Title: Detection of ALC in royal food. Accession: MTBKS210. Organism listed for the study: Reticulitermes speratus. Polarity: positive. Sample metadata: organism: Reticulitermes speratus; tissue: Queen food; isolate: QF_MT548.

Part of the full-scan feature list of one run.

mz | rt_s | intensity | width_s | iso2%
204.1178 | 12 | 2.2e5 | 5 | -
125.9867 | 12 | 9.4e6 | 8 | -
186.0441 | 12 | 2.7e6 | 7 | -
158.1542 | 12 | 1.8e6 | 9 | -
218.1083 | 12 | 8.7e5 | 8 | -
223.9294 | 12 | 5.5e5 | 10 | -
138.9999 | 12 | 5.0e5 | 7 | -
265.1799 | 12 | 3.9e5 | 5 | -
295.1517 | 12 | 3.4e5 | 5 | -
363.2051 | 12 | 3.2e5 | 7 | -
365.1361 | 12 | 2.8e5 | 8 | -
219.0447 | 12 | 2.7e5 | 4 | -
325.1645 | 12 | 2.7e5 | 8 | -
158.0128 | 13 | 9.0e6 | 9 | -
205.1267 | 13 | 2.5e6 | 9 | -
167.0132 | 13 | 2.1e6 | 11 | -
269.2089 | 13 | 1.2e6 | 9 | -
150.1127 | 13 | 6.9e5 | 10 | -
181.0654 | 13 | 6.4e5 | 12 | -
143.5050 | 13 | 6.3e5 | 8 | -
251.0348 | 13 | 2.7e5 | 5 | -
494.2685 | 13 | 2.0e5 | 4 | -
277.1799 | 14 | 2.0e6 | 11 | -
151.0967 | 14 | 1.3e6 | 14 | -
165.0341 | 14 | 1.1e6 | 10 | -
142.0352 | 14 | 1.1e6 | 8 | -
240.9445 | 14 | 7.0e5 | 10 | -
220.0601 | 14 | 5.6e5 | 9 | -
167.0341 | 14 | 4.9e5 | 5 | -
171.9918 | 14 | 4.7e5 | 8 | -
125.0238 | 14 | 4.3e5 | 11 | -
175.1191 | 14 | 3.7e5 | 11 | -
148.0606 | 14 | 3.6e5 | 5 | -
190.0389 | 14 | 3.2e5 | 5 | -
148.9760 | 14 | 2.7e5 | 6 | -
153.0073 | 14 | 2.6e5 | 5 | -
116.9864 | 14 | 2.7e7 | 5 | -
134.0396 | 14 | 1.2e6 | 8 | -
190.0294 | 14 | 7.3e5 | 10 | -
211.5524 | 14 | 5.4e5 | 7 | -
145.9901 | 14 | 4.4e5 | 13 | -
162.0344 | 14 | 4.3e5 | 9 | -
148.0552 | 14 | 3.6e5 | 8 | -
193.0024 | 14 | 3.0e5 | 5 | -
215.0167 | 14 | 2.9e5 | 5 | -
200.9132 | 14 | 2.8e5 | 7 | -
139.0392 | 14 | 2.7e5 | 5 | -
179.1069 | 14 | 2.6e5 | 6 | -
280.9957 | 14 | 2.4e5 | 5 | -
281.1753 | 14 | 2.1e5 | 6 | -
225.0551 | 14 | 2.1e5 | 5 | -
141.9589 | 15 | 4.1e6 | 10 | -
184.9859 | 15 | 2.1e6 | 7 | -
241.1075 | 15 | 1.2e6 | 12 | -
182.9855 | 15 | 1.1e6 | 10 | -
186.9813 | 15 | 7.1e5 | 8 | -
200.0009 | 15 | 6.0e5 | 9 | -
225.0187 | 15 | 5.2e5 | 8 | -
167.1066 | 15 | 3.9e5 | 10 | -
325.2487 | 15 | 3.3e5 | 11 | -
255.1234 | 15 | 3.2e5 | 4 | -
150.0060 | 15 | 2.6e5 | 7 | -
162.9916 | 15 | 2.9e6 | 4 | -
229.0322 | 15 | 1.3e6 | 8 | -
202.0164 | 15 | 1.0e6 | 8 | -
140.9619 | 15 | 2.4e5 | 9 | -
214.9289 | 16 | 1.5e6 | 7 | -
393.2862 | 16 | 7.2e5 | 7 | -
223.0969 | 16 | 6.1e5 | 7 | -
182.0323 | 16 | 3.1e5 | 7 | -
199.0604 | 16 | 2.8e5 | 5 | -
195.1019 | 16 | 2.7e5 | 7 | -
197.1175 | 16 | 1.5e5 | 8 | -
457.1581 | 17 | 6.9e5 | 5 | -
172.9772 | 17 | 6.7e5 | 8 | -
189.9926 | 17 | 5.3e5 | 9 | -
159.9693 | 17 | 4.8e5 | 8 | -
192.9927 | 17 | 3.5e5 | 9 | -
443.0482 | 17 | 3.3e5 | 5 | -
228.9081 | 17 | 2.3e5 | 5 | -
168.1233 | 17 | 1.9e5 | 5 | -
149.0124 | 17 | 2.4e7 | 6 | -
127.9797 | 17 | 1.3e6 | 14 | -
210.1703 | 17 | 2.4e5 | 8 | -
202.0011 | 17 | 2.2e5 | 6 | -
326.1965 | 17 | 2.2e5 | 5 | -
208.0030 | 17 | 2.0e5 | 8 | -
282.2793 | 17 | 2.0e5 | 5 | -
227.1281 | 17 | 2.0e5 | 3 | -
311.1855 | 17 | 1.9e5 | 4 | -
174.9868 | 17 | 1.6e5 | 5 | -
116.9865 | 18 | 1.8e7 | 4 | -
258.1339 | 18 | 7.4e5 | 8 | -
360.1503 | 18 | 7.2e5 | 7 | -
132.9832 | 18 | 3.7e5 | 9 | -
145.9546 | 18 | 1.9e5 | 12 | -
161.9698 | 18 | 1.5e5 | 13 | -
173.9851 | 18 | 6.5e6 | 10 | 76
172.9882 | 18 | 4.0e5 | 7 | -
371.0887 | 18 | 2.5e5 | 8 | -
164.9880 | 18 | 2.4e5 | 2 | -
163.0054 | 18 | 1.9e5 | 7 | -
179.9784 | 18 | 1.6e5 | 10 | -
147.0806 | 18 | 1.5e5 | 6 | -
205.0034 | 19 | 3.1e5 | 7 | -
222.0188 | 19 | 3.1e5 | 12 | -
153.0545 | 19 | 1.9e5 | 20 | -
139.9635 | 19 | 1.8e5 | 7 | -
332.2797 | 19 | 1.6e5 | 14 | -
152.0069 | 19 | 1.1e5 | 14 | -
164.0598 | 19 | 1.1e5 | 7 | -
116.9863 | 20 | 1.2e7 | 18 | -
193.0161 | 20 | 3.0e6 | 6 | 6
171.1494 | 20 | 2.3e6 | 7 | -
130.9878 | 20 | 1.3e6 | 8 | -
219.0316 | 20 | 4.3e5 | 18 | -
127.0756 | 20 | 4.0e5 | 10 | -
208.0117 | 20 | 3.3e5 | 10 | -
185.1174 | 20 | 2.8e5 | 8 | -
190.0035 | 20 | 2.2e5 | 7 | -
195.1382 | 20 | 1.6e5 | 23 | -
177.9808 | 20 | 1.6e6 | 11 | -
143.9592 | 20 | 6.8e5 | 11 | -
129.9799 | 20 | 2.4e5 | 12 | -
176.9848 | 20 | 1.5e5 | 14 | -
193.9962 | 20 | 1.2e5 | 12 | -
133.0796 | 20 | 1.1e5 | 8 | -
173.0290 | 21 | 3.8e6 | 7 | -
204.0167 | 21 | 2.4e5 | 10 | -
210.0071 | 21 | 1.3e5 | 10 | -
136.1203 | 21 | 8.7e4 | 11 | -
125.1328 | 21 | 7.3e4 | 4 | -
118.9794 | 21 | 1.1e7 | 9 | -
194.1178 | 21 | 1.3e5 | 29 | -
182.1260 | 21 | 8.3e4 | 7 | -
192.1679 | 21 | 8.0e4 | 6 | -
171.1493 | 22 | 2.2e6 | 2 | -
254.1139 | 22 | 9.6e4 | 4 | -
371.0252 | 22 | 7.3e4 | 4 | -
163.9769 | 23 | 1.3e7 | 10 | -
149.0122 | 23 | 1.1e7 | 4 | -
171.1017 | 23 | 7.7e5 | 11 | -
322.9153 | 23 | 1.4e5 | 8 | -
117.1027 | 23 | 1.4e5 | 29 | -
494.3010 | 23 | 1.3e5 | 12 | -
129.0186 | 23 | 1.0e5 | 4 | -
206.9913 | 23 | 8.7e4 | 4 | -
161.1173 | 23 | 7.7e4 | 5 | -
292.9244 | 23 | 1.4e5 | 25 | -
172.1414 | 23 | 1.2e5 | 11 | -
196.0864 | 23 | 1.1e5 | 9 | -
225.1962 | 23 | 9.5e4 | 5 | -
371.1763 | 23 | 7.9e4 | 7 | -
111.1173 | 24 | 3.4e6 | 14 | -
390.1118 | 24 | 1.4e5 | 20 | -
181.0860 | 24 | 1.2e5 | 10 | -
201.1761 | 24 | 9.2e4 | 7 | -
277.9723 | 24 | 9.1e4 | 11 | -
320.2433 | 24 | 8.7e4 | 5 | -
137.0251 | 24 | 8.3e4 | 5 | -
143.1069 | 24 | 3.4e6 | 20 | -
357.2358 | 24 | 1.5e5 | 12 | -
225.1025 | 24 | 1.1e5 | 8 | -
141.0548 | 24 | 1.0e5 | 11 | -
146.9744 | 24 | 1.0e5 | 21 | -
180.1596 | 24 | 1.0e5 | 5 | -
179.0637 | 24 | 8.0e4 | 4 | -
118.9794 | 25 | 1.3e7 | 5 | -
166.9851 | 25 | 6.5e6 | 5 | -
151.0054 | 25 | 4.3e6 | 10 | -
150.9690 | 25 | 1.6e6 | 10 | -
192.9797 | 25 | 1.1e5 | 7 | -
172.1697 | 25 | 7.7e4 | 4 | -
164.9848 | 26 | 2.1e7 | 13 | -
132.9586 | 26 | 8.5e6 | 11 | -
185.1173 | 26 | 2.6e5 | 3 | -
220.0034 | 26 | 1.5e5 | 23 | -
122.0604 | 26 | 1.2e5 | 10 | -
388.1278 | 26 | 1.2e5 | 11 | -
239.0589 | 26 | 1.0e5 | 9 | -
231.0316 | 26 | 9.7e4 | 13 | -
124.1206 | 26 | 8.3e4 | 9 | -
183.0806 | 26 | 3.1e6 | 9 | -
280.9041 | 26 | 1.3e5 | 17 | -
148.9760 | 26 | 1.1e5 | 10 | -
248.9376 | 26 | 1.1e5 | 17 | -
223.1693 | 26 | 9.5e4 | 6 | -
119.9873 | 26 | 8.8e4 | 4 | -
294.9198 | 27 | 1.6e6 | 29 | -
485.8116 | 27 | 4.5e5 | 4 | -
517.8377 | 27 | 4.1e5 | 2 | -
308.8993 | 27 | 2.2e5 | 14 | -
153.1243 | 27 | 1.2e5 | 21 | -
173.0290 | 27 | 4.8e6 | 7 | -
125.0964 | 27 | 1.4e6 | 41 | -
292.9955 | 27 | 1.4e5 | 35 | -
197.1903 | 27 | 8.8e4 | 4 | -
206.0238 | 27 | 8.5e4 | 12 | -
191.1279 | 27 | 8.4e4 | 5 | -
118.9794 | 28 | 1.5e7 | 7 | -
199.1695 | 28 | 1.4e7 | 8 | -
196.0031 | 28 | 1.1e7 | 13 | -
151.0054 | 28 | 4.9e6 | 4 | -
137.1327 | 28 | 4.1e6 | 19 | -
136.9898 | 28 | 3.4e6 | 16 | -
150.9690 | 28 | 1.6e6 | 25 | -
116.9843 | 28 | 5.7e5 | 26 | -
387.1461 | 28 | 1.3e5 | 34 | -
233.0110 | 28 | 1.2e5 | 9 | -
253.1799 | 28 | 1.1e5 | 8 | -
225.1317 | 28 | 6.2e4 | 5 | -
163.9770 | 29 | 1.4e7 | 8 | -
166.9851 | 29 | 6.6e6 | 4 | -
194.9961 | 29 | 1.0e5 | 7 | -
144.1465 | 29 | 9.1e4 | 10 | -
375.1020 | 29 | 8.6e4 | 13 | -
131.9616 | 29 | 1.8e6 | 14 | -
139.0391 | 29 | 1.1e5 | 6 | -
203.9934 | 29 | 1.1e5 | 21 | -
156.1102 | 29 | 9.9e4 | 10 | -
520.1392 | 29 | 7.8e4 | 6 | -
237.0795 | 30 | 1.1e7 | 22 | -
223.0639 | 30 | 9.1e6 | 35 | -
211.1695 | 30 | 1.3e5 | 14 | -
173.1537 | 30 | 1.3e5 | 28 | -
137.9914 | 30 | 9.6e4 | 8 | -
151.0054 | 30 | 4.4e6 | 24 | -
153.0340 | 30 | 2.4e6 | 22 | -
120.9798 | 30 | 1.1e6 | 8 | -
164.0599 | 30 | 1.3e5 | 7 | -
179.9921 | 30 | 8.6e4 | 13 | -
228.2324 | 30 | 7.8e4 | 4 | -
149.0124 | 31 | 1.2e7 | 7 | -
118.9811 | 31 | 2.2e5 | 6 | -
163.9734 | 31 | 1.2e5 | 19 | -
133.0797 | 31 | 9.3e4 | 4 | -
225.0380 | 31 | 8.5e4 | 4 | -
371.0258 | 31 | 8.1e4 | 4 | -
149.0029 | 32 | 4.0e6 | 10 | -
391.1085 | 32 | 1.0e5 | 16 | -
193.0089 | 32 | 1.0e5 | 10 | -
308.9751 | 32 | 9.4e4 | 15 | -
179.0640 | 32 | 9.4e4 | 4 | -
195.9972 | 32 | 1.2e5 | 23 | -
203.0042 | 32 | 9.5e4 | 8 | -
165.0665 | 32 | 9.2e4 | 11 | -
203.1796 | 33 | 1.4e5 | 22 | -
221.0321 | 33 | 1.2e5 | 8 | -
152.1152 | 33 | 1.1e5 | 5 | -
193.0107 | 33 | 1.0e5 | 23 | -
137.0251 | 33 | 1.0e5 | 3 | -
182.0709 | 33 | 1.0e5 | 11 | -
370.7356 | 33 | 6.9e4 | 5 | -
279.0934 | 33 | 1.3e5 | 20 | -
335.2223 | 33 | 1.2e5 | 25 | -
362.2227 | 33 | 1.1e5 | 4 | -
340.2096 | 33 | 1.0e5 | 16 | -
313.0774 | 33 | 9.2e4 | 5 | -
132.9548 | 34 | 1.1e5 | 11 | -
180.0284 | 34 | 1.1e5 | 11 | -
116.9485 | 34 | 9.8e4 | 10 | -
172.1050 | 34 | 9.2e4 | 4 | -
164.9030 | 34 | 8.0e4 | 16 | -
153.1277 | 35 | 1.4e7 | 6 | -
371.0852 | 35 | 1.2e5 | 16 | -
318.1529 | 35 | 9.5e4 | 8 | -
196.0031 | 35 | 1.1e7 | 8 | -
166.9851 | 35 | 8.1e6 | 8 | -
163.9876 | 35 | 4.7e6 | 3 | -
137.1327 | 35 | 4.0e6 | 4 | -
129.1277 | 35 | 2.2e6 | 25 | -
165.9810 | 35 | 1.3e5 | 17 | -
145.0497 | 35 | 1.1e5 | 20 | -
201.1122 | 35 | 1.1e5 | 16 | -
221.1902 | 35 | 9.4e4 | 37 | -
103.0759 | 35 | 9.0e4 | 13 | -
136.1203 | 35 | 8.4e4 | 7 | -
127.0756 | 36 | 3.7e5 | 4 | -
192.1678 | 36 | 1.2e5 | 5 | -
131.1626 | 36 | 1.1e5 | 25 | -
181.0857 | 36 | 8.9e4 | 3 | -
116.9864 | 36 | 7.4e6 | 5 | -
199.1663 | 36 | 1.4e5 | 7 | -
187.0967 | 36 | 9.9e4 | 19 | -
277.0231 | 36 | 9.1e4 | 12 | -
208.1627 | 36 | 9.0e4 | 7 | -
118.9766 | 36 | 8.6e4 | 8 | -
124.1205 | 36 | 8.1e4 | 8 | -
371.0257 | 36 | 7.1e4 | 4 | -
149.0123 | 37 | 1.1e7 | 4 | -
196.0031 | 37 | 1.1e7 | 4 | -
143.1068 | 37 | 3.5e6 | 22 | -
185.1173 | 37 | 3.3e5 | 10 | -
387.0961 | 37 | 2.4e5 | 38 | -
481.3025 | 37 | 1.2e5 | 16 | -
182.1258 | 37 | 1.1e5 | 14 | -
151.0078 | 37 | 1.1e5 | 4 | -
179.1432 | 37 | 1.0e5 | 16 | -
199.0968 | 37 | 9.6e4 | 5 | -
176.9846 | 37 | 9.5e4 | 5 | -
142.1170 | 37 | 7.2e4 | 5 | -
207.0541 | 37 | 5.7e4 | 8 | -
163.9769 | 38 | 1.5e7 | 18 | -
163.9876 | 38 | 5.0e6 | 4 | -
168.9805 | 38 | 3.2e6 | 31 | -
122.9752 | 38 | 4.2e5 | 31 | -
201.1486 | 38 | 1.6e5 | 17 | -
406.1242 | 38 | 1.2e5 | 19 | -
225.0375 | 38 | 9.9e4 | 5 | -
225.1962 | 38 | 9.5e4 | 20 | -
153.1276 | 38 | 1.4e7 | 3 | -
237.0795 | 38 | 9.6e6 | 4 | -
161.1326 | 38 | 1.1e5 | 17 | -
511.8293 | 38 | 1.0e5 | 7 | -
175.1119 | 38 | 9.4e4 | 3 | -
459.2896 | 38 | 9.3e4 | 5 | -
127.0755 | 39 | 3.8e5 | 3 | -
148.9751 | 39 | 9.2e4 | 13 | -
206.9912 | 39 | 8.1e4 | 8 | -
164.9877 | 39 | 2.1e5 | 13 | -
472.7895 | 39 | 1.5e5 | 33 | -
163.9795 | 39 | 1.3e5 | 6 | -
129.0185 | 39 | 1.1e5 | 16 | -
384.2355 | 39 | 9.5e4 | 5 | -
201.1762 | 39 | 9.5e4 | 14 | -
111.0237 | 39 | 9.0e4 | 9 | -
171.1016 | 40 | 8.2e5 | 10 | -
331.0017 | 40 | 9.6e4 | 8 | -
222.1126 | 40 | 6.8e4 | 3 | -
171.1493 | 41 | 2.5e6 | 19 | -
371.0890 | 41 | 3.0e5 | 38 | -
253.1796 | 41 | 1.3e5 | 4 | -
181.0858 | 41 | 1.2e5 | 4 | -
281.2475 | 41 | 1.2e5 | 37 | -
362.2225 | 41 | 9.4e4 | 4 | -
147.0288 | 41 | 8.8e4 | 10 | -
173.0289 | 41 | 5.0e6 | 9 | -
502.8143 | 41 | 1.1e5 | 16 | -
144.1465 | 41 | 9.2e4 | 12 | -
293.9344 | 42 | 1.1e5 | 6 | -
239.0587 | 42 | 1.0e5 | 22 | -
350.9469 | 42 | 1.0e5 | 17 | -
203.1279 | 42 | 8.9e4 | 7 | -
131.0004 | 42 | 8.3e4 | 11 | -
154.9558 | 42 | 8.2e4 | 16 | -
196.0031 | 42 | 1.1e7 | 7 | -
166.9851 | 42 | 8.5e6 | 11 | -
127.0756 | 42 | 4.0e5 | 13 | -
158.1258 | 42 | 1.1e5 | 31 | -
152.0078 | 42 | 1.0e5 | 7 | -
151.0165 | 42 | 9.7e4 | 20 | -
120.9798 | 43 | 1.2e6 | 26 | -
450.7767 | 43 | 1.7e5 | 29 | -
494.3011 | 43 | 1.6e5 | 10 | -
255.2319 | 43 | 1.5e5 | 28 | -
180.1596 | 43 | 9.9e4 | 10 | -
236.1728 | 43 | 8.9e4 | 16 | -
231.0316 | 43 | 8.7e4 | 15 | -
652.4110 | 43 | 8.3e4 | 8 | -
280.9044 | 43 | 8.1e4 | 11 | -
161.0599 | 43 | 6.8e4 | 8 | -
197.0824 | 43 | 6.7e4 | 7 | -
164.0599 | 44 | 1.0e5 | 8 | -
275.2370 | 44 | 9.0e4 | 10 | -
222.0390 | 44 | 7.8e4 | 5 | -
172.1051 | 44 | 7.0e4 | 9 | -
194.0190 | 44 | 1.5e5 | 6 | -
167.0583 | 44 | 1.0e5 | 13 | -
196.0867 | 44 | 1.0e5 | 3 | -
199.0968 | 44 | 7.4e4 | 4 | -
371.0257 | 44 | 7.4e4 | 5 | -
153.1276 | 45 | 1.4e7 | 7 | -
373.0984 | 45 | 8.2e6 | 40 | -
173.0290 | 45 | 4.7e6 | 4 | -
185.1173 | 45 | 2.9e5 | 5 | -
203.1432 | 45 | 1.1e5 | 14 | -
148.9756 | 45 | 9.2e4 | 10 | -
176.9847 | 45 | 7.3e4 | 3 | -
163.9771 | 45 | 1.3e7 | 3 | -
163.9876 | 45 | 4.9e6 | 10 | -
183.0806 | 45 | 3.1e6 | 8 | -
205.0750 | 45 | 1.0e5 | 3 | -
117.0550 | 45 | 1.0e5 | 8 | -
185.0810 | 45 | 8.3e4 | 5 | -
127.0393 | 45 | 8.1e4 | 10 | -
165.1122 | 46 | 9.0e4 | 8 | -
134.0895 | 46 | 7.9e4 | 3 | -
248.9379 | 46 | 9.2e4 | 4 | -
195.9974 | 46 | 8.6e4 | 5 | -
116.9864 | 47 | 8.1e6 | 5 | -
164.9904 | 47 | 1.2e5 | 5 | -
108.9597 | 47 | 7.6e4 | 8 | -
178.0471 | 47 | 7.5e4 | 4 | -
149.0123 | 48 | 1.2e7 | 9 | -
125.0393 | 48 | 6.2e6 | 14 | -
149.0029 | 48 | 3.8e6 | 16 | -
183.0807 | 48 | 3.1e6 | 13 | -
295.0242 | 48 | 1.2e5 | 14 | -
370.8256 | 48 | 1.1e5 | 35 | -
165.1275 | 48 | 1.1e5 | 22 | -
